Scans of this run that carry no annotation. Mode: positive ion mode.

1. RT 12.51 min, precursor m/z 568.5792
```
95.086 ... 5,
109.099 ... 5,
175.024 ... 5,
236.236 ... 6,
249.785 ... 5,
252.267 ... 26,
264.266 ... 100,
265.272 ... 30,
282.278 ... 25,
283.281 ... 7,
286.300 ... 6,
308.294 ... 5,
559.194 ... 5,
565.521 ... 7,
566.348 ... 6,
566.513 ... 8,
566.621 ... 8,
568.580 ... 69
```

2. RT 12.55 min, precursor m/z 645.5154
```
97.102 ... 21,
111.119 ... 20,
158.956 ... 19,
178.086 ... 21,
182.084 ... 21,
256.296 ... 20,
264.271 ... 26,
289.295 ... 18,
356.301 ... 24,
448.976 ... 20,
522.593 ... 32,
578.353 ... 25,
586.542 ... 19,
587.535 ... 26,
588.508 ... 26,
589.522 ... 28,
643.565 ... 35,
645.524 ... 100
```

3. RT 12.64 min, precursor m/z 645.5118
```
96.927 ... 43,
97.095 ... 45,
107.967 ... 37,
195.107 ... 46,
226.963 ... 43,
264.268 ... 59,
265.252 ... 40,
278.221 ... 35,
282.280 ... 35,
297.271 ... 35,
338.344 ... 44,
527.471 ... 35,
585.482 ... 87,
586.486 ... 38,
587.538 ... 71,
588.531 ... 100,
610.492 ... 46,
643.698 ... 38
```

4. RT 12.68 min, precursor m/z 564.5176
```
97.103 ... 15,
264.226 ... 16,
264.266 ... 89,
265.274 ... 16,
266.253 ... 16,
282.278 ... 100,
283.285 ... 36,
284.296 ... 26,
285.298 ... 23,
299.304 ... 43,
308.293 ... 97,
309.295 ... 21,
325.322 ... 20,
502.387 ... 15,
506.570 ... 16,
561.480 ... 29,
562.530 ... 22,
564.513 ... 67
```

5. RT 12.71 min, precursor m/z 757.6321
```
98.073 ... 7,
104.104 ... 7,
146.979 ... 10,
165.113 ... 6,
184.073 ... 100,
185.075 ... 10,
287.310 ... 6,
311.118 ... 6,
457.852 ... 6,
545.515 ... 6,
574.488 ... 7,
584.555 ... 7,
599.646 ... 6,
629.545 ... 6,
688.624 ... 13,
697.475 ... 9,
697.641 ... 10,
755.643 ... 9
```

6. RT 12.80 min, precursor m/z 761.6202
```
98.987 ... 5,
104.110 ... 5,
164.013 ... 6,
184.072 ... 100,
185.075 ... 9,
216.918 ... 6,
344.862 ... 5,
396.346 ... 5,
431.438 ... 5,
439.377 ... 5,
522.597 ... 9,
757.633 ... 6,
758.652 ... 9,
759.587 ... 18,
759.616 ... 6,
759.630 ... 15,
759.677 ... 19,
761.619 ... 20
```

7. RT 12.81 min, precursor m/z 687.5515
```
97.101 ... 17,
124.096 ... 16,
166.166 ... 15,
183.204 ... 15,
197.150 ... 14,
238.105 ... 14,
257.140 ... 14,
259.184 ... 13,
310.305 ... 13,
340.032 ... 15,
371.249 ... 16,
505.471 ... 17,
530.965 ... 13,
547.484 ... 19,
617.513 ... 100,
618.521 ... 27,
685.642 ... 25,
687.552 ... 71
```

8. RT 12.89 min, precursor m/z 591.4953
```
161.093 ... 10,
202.082 ... 13,
282.326 ... 13,
291.127 ... 10,
307.310 ... 61,
308.293 ... 100,
309.297 ... 26,
310.297 ... 13,
313.274 ... 11,
325.321 ... 49,
326.325 ... 20,
327.330 ... 12,
351.245 ... 11,
394.140 ... 11,
455.494 ... 10,
531.340 ... 12,
588.532 ... 11,
591.494 ... 54
```

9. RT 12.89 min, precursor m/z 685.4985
```
73.919 ... 10,
124.088 ... 8,
165.117 ... 9,
181.203 ... 10,
188.104 ... 12,
298.966 ... 8,
358.247 ... 9,
414.274 ... 9,
533.491 ... 9,
617.304 ... 10,
617.509 ... 100,
618.512 ... 49,
619.519 ... 16,
627.534 ... 13,
629.588 ... 9,
668.551 ... 8,
683.396 ... 9,
683.630 ... 13
```

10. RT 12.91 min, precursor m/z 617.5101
```
123.119 ... 12,
135.116 ... 9,
148.088 ... 9,
166.091 ... 11,
226.954 ... 8,
334.305 ... 10,
347.243 ... 10,
353.356 ... 13,
354.344 ... 8,
453.375 ... 9,
555.585 ... 8,
557.494 ... 9,
559.509 ... 12,
560.520 ... 11,
614.080 ... 9,
614.548 ... 9,
615.542 ... 20,
617.512 ... 100
```

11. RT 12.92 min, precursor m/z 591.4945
```
125.023 ... 18,
133.086 ... 15,
163.090 ... 17,
179.188 ... 17,
207.075 ... 17,
290.286 ... 15,
305.293 ... 28,
306.282 ... 25,
307.311 ... 39,
308.292 ... 100,
309.098 ... 15,
309.293 ... 27,
315.156 ... 13,
317.171 ... 17,
325.318 ... 98,
326.322 ... 31,
531.482 ... 26,
591.497 ... 79
```

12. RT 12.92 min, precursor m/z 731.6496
```
104.110 ... 13,
138.881 ... 13,
153.167 ... 14,
164.010 ... 13,
184.073 ... 100,
328.291 ... 13,
339.289 ... 17,
339.336 ... 13,
394.290 ... 13,
503.162 ... 13,
592.489 ... 16,
617.519 ... 27,
618.509 ... 14,
670.631 ... 13,
671.628 ... 24,
728.547 ... 12,
729.598 ... 23,
731.654 ... 100
```

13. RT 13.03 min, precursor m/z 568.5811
```
216.930 ... 11,
254.278 ... 9,
256.262 ... 7,
264.266 ... 14,
265.265 ... 8,
267.087 ... 7,
267.295 ... 10,
282.278 ... 10,
283.280 ... 8,
302.306 ... 12,
311.294 ... 13,
313.172 ... 7,
351.230 ... 7,
373.266 ... 7,
383.148 ... 9,
565.611 ... 11,
566.611 ... 36,
568.582 ... 100
```

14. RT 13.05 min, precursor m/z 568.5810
```
124.085 ... 12,
160.156 ... 18,
162.051 ... 11,
264.266 ... 28,
282.279 ... 12,
283.314 ... 14,
284.294 ... 16,
293.200 ... 14,
300.902 ... 12,
303.313 ... 16,
337.095 ... 11,
482.528 ... 11,
510.590 ... 13,
524.244 ... 15,
530.544 ... 11,
550.546 ... 12,
566.620 ... 19,
568.583 ... 100
```

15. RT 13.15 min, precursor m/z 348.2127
```
100.113 ... 10,
121.067 ... 10,
148.089 ... 32,
149.092 ... 9,
165.113 ... 29,
166.099 ... 10,
169.097 ... 10,
173.089 ... 9,
190.094 ... 14,
206.141 ... 22,
207.128 ... 10,
218.109 ... 9,
221.130 ... 8,
230.141 ... 100,
231.120 ... 19,
231.141 ... 15,
232.142 ... 8,
248.150 ... 25
```

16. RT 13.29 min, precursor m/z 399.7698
```
184.072 ... 45,
204.889 ... 17,
228.943 ... 17,
242.067 ... 26,
319.209 ... 17,
321.210 ... 69,
323.205 ... 22,
331.213 ... 27,
335.163 ... 28,
336.978 ... 18,
339.221 ... 100,
340.228 ... 31,
342.945 ... 17,
343.210 ... 24,
355.197 ... 20,
357.227 ... 37,
359.236 ... 25,
361.788 ... 17
```

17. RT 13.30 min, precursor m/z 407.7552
```
174.984 ... 19,
179.047 ... 24,
184.073 ... 100,
185.076 ... 30,
239.072 ... 19,
295.194 ... 47,
296.203 ... 25,
313.202 ... 53,
327.153 ... 27,
329.169 ... 23,
329.195 ... 20,
331.213 ... 72,
333.242 ... 20,
335.166 ... 22,
337.182 ... 67,
338.185 ... 21,
355.192 ... 61,
356.193 ... 28
```

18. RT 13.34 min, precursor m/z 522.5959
```
102.066 ... 12,
184.072 ... 35,
204.088 ... 14,
220.115 ... 12,
229.979 ... 15,
239.232 ... 14,
264.269 ... 25,
284.255 ... 12,
293.049 ... 12,
298.080 ... 14,
324.914 ... 13,
339.207 ... 12,
369.019 ... 12,
381.922 ... 12,
458.728 ... 13,
466.299 ... 13,
501.340 ... 12,
522.593 ... 100
```

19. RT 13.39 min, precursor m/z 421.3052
```
124.938 ... 22,
160.038 ... 21,
194.862 ... 21,
260.908 ... 21,
284.231 ... 22,
313.203 ... 82,
314.210 ... 32,
321.210 ... 99,
331.215 ... 42,
339.220 ... 100,
339.343 ... 22,
340.224 ... 61,
341.251 ... 28,
343.191 ... 29,
357.224 ... 23,
369.989 ... 20,
382.840 ... 21,
390.792 ... 23
```

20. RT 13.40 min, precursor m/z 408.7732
```
125.005 ... 26,
165.157 ... 23,
184.074 ... 27,
214.914 ... 25,
234.110 ... 25,
245.122 ... 32,
280.743 ... 24,
295.191 ... 71,
296.197 ... 32,
313.205 ... 100,
331.212 ... 91,
334.061 ... 23,
339.228 ... 26,
343.162 ... 28,
355.190 ... 69,
361.281 ... 52,
385.759 ... 29,
401.785 ... 26
```

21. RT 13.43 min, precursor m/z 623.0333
```
127.076 ... 15,
146.065 ... 15,
204.935 ... 13,
205.197 ... 14,
209.056 ... 21,
241.158 ... 12,
241.998 ... 15,
260.068 ... 14,
265.251 ... 15,
316.951 ... 13,
350.957 ... 13,
413.974 ... 20,
455.795 ... 17,
455.973 ... 16,
477.991 ... 24,
496.008 ... 19,
540.018 ... 39,
623.032 ... 100
```

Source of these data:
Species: Homo sapiens
Instrument: maXis
Study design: Sputum from cystic fibrosis patients was cultured at different pH values (5 to 8.5) to see how pH changes the sputum metabolome. Each patient sample is compared across the pH series, with uncultured sputum and a control series (Con) also included.
Dose: pH 5
Material: cystic fibrosis sputum
Clinical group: cystic fibrosis
Treatment: culture in medium at set pH
Dataset: WinCF pH Experiment Dec 2015
Accession: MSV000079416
